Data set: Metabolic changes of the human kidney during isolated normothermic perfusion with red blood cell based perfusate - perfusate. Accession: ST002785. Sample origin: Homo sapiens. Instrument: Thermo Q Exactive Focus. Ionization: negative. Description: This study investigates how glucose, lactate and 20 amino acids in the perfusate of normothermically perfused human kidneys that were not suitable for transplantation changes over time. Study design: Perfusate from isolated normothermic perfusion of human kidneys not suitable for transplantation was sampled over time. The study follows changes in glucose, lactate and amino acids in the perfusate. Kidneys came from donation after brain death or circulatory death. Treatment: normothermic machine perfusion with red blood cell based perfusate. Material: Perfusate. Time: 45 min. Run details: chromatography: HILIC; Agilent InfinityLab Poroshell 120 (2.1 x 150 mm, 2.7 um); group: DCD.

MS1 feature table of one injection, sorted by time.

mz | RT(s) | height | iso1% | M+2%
600.551 | 18 | 3.0e5 | 52 | -
359.743 | 18 | 2.9e5 | - | -
264.820 | 18 | 2.9e5 | - | -
356.744 | 18 | 2.5e5 | - | -
197.060 | 18 | 2.4e5 | - | -
361.743 | 18 | 2.2e5 | - | -
459.669 | 18 | 2.1e5 | - | -
289.086 | 18 | 2.1e5 | - | -
460.667 | 18 | 2.0e5 | - | -
259.864 | 18 | 2.0e5 | - | -
249.970 | 18 | 1.8e5 | - | -
461.668 | 18 | 1.8e5 | - | -
133.066 | 18 | 1.8e5 | - | -
562.594 | 18 | 1.7e5 | 24 | 58
358.742 | 18 | 1.7e5 | - | -
243.066 | 18 | 1.6e5 | - | -
381.112 | 18 | 1.5e5 | - | -
397.107 | 18 | 1.4e5 | - | -
227.071 | 18 | 1.4e5 | - | -
312.790 | 18 | 1.3e5 | - | -
300.775 | 18 | 1.3e5 | - | -
258.864 | 18 | 1.3e5 | - | -
149.060 | 18 | 1.2e5 | - | -
561.594 | 18 | 1.2e5 | - | -
300.979 | 18 | 1.2e5 | - | -
659.518 | 18 | 1.1e5 | 53 | 34
263.818 | 18 | 1.0e5 | - | -
261.838 | 18 | 9.2e4 | - | -
662.517 | 18 | 8.9e4 | - | -
598.556 | 18 | 8.8e4 | - | -
559.594 | 18 | 8.7e4 | - | -
556.595 | 18 | 8.6e4 | - | -
197.856 | 18 | 8.4e4 | - | -
239.059 | 18 | 8.0e4 | - | -
200.858 | 18 | 7.5e4 | - | -
264.968 | 18 | 6.7e4 | - | -
147.045 | 18 | 6.1e4 | - | -
658.519 | 18 | 5.8e4 | - | -
183.004 | 18 | 5.8e4 | - | -
174.015 | 18 | 5.6e4 | - | -
297.780 | 18 | 5.6e4 | - | -
638.536 | 18 | 5.5e4 | - | -
270.796 | 18 | 4.8e4 | - | -
315.770 | 18 | 4.7e4 | - | -
228.066 | 18 | 4.0e4 | - | -
616.553 | 19 | 3.0e5 | - | -
215.846 | 19 | 2.9e5 | - | -
497.631 | 19 | 2.7e5 | 43 | -
319.776 | 19 | 2.7e5 | - | -
334.745 | 19 | 2.6e5 | 30 | 38
163.912 | 19 | 2.2e5 | - | -
617.554 | 19 | 2.1e5 | 47 | -
338.760 | 19 | 1.9e5 | - | -
415.695 | 19 | 1.9e5 | - | -
145.077 | 19 | 1.8e5 | - | -
200.850 | 19 | 1.5e5 | - | -
438.686 | 19 | 1.5e5 | 47 | -
219.175 | 19 | 1.5e5 | 25 | -
238.815 | 19 | 1.5e5 | - | -
338.837 | 19 | 1.4e5 | - | -
456.670 | 19 | 1.3e5 | 46 | 105
257.846 | 19 | 1.1e5 | - | -
138.019 | 19 | 1.1e5 | - | -
560.594 | 19 | 1.1e5 | - | -
360.785 | 19 | 1.0e5 | - | -
233.825 | 19 | 9.7e4 | - | -
538.611 | 19 | 9.6e4 | - | -
412.715 | 19 | 9.2e4 | - | -
597.556 | 19 | 9.1e4 | - | -
183.097 | 19 | 8.8e4 | - | -
141.923 | 19 | 8.7e4 | - | -
96.986 | 19 | 8.6e4 | - | -
100.926 | 19 | 7.9e4 | - | -
250.063 | 19 | 7.4e4 | - | -
127.897 | 19 | 6.9e4 | - | -
442.700 | 19 | 6.4e4 | - | -
504.940 | 19 | 6.1e4 | - | -
512.639 | 19 | 5.9e4 | - | -
254.851 | 19 | 5.9e4 | - | -
539.611 | 19 | 5.7e4 | - | -
332.750 | 19 | 5.2e4 | - | -
558.594 | 19 | 4.4e4 | - | -
436.691 | 19 | 4.2e4 | - | -
211.134 | 19 | 3.6e4 | - | -
346.992 | 19 | 3.2e4 | - | -
172.088 | 19 | 1.4e5 | - | -
189.139 | 19 | 1.4e5 | - | -
148.096 | 19 | 1.2e5 | - | -
161.108 | 19 | 1.2e5 | - | -
198.931 | 19 | 1.0e5 | - | -
175.124 | 19 | 8.9e4 | - | -
406.010 | 19 | 6.1e4 | - | -
209.129 | 19 | 5.4e4 | - | -
272.820 | 19 | 4.2e4 | - | -
142.925 | 19 | 4.2e4 | - | -
520.677 | 19 | 3.8e4 | - | -
392.761 | 20 | 7.1e4 | - | -
315.854 | 20 | 5.6e4 | - | -
339.760 | 20 | 6.1e4 | - | -
134.080 | 20 | 3.9e4 | - | -
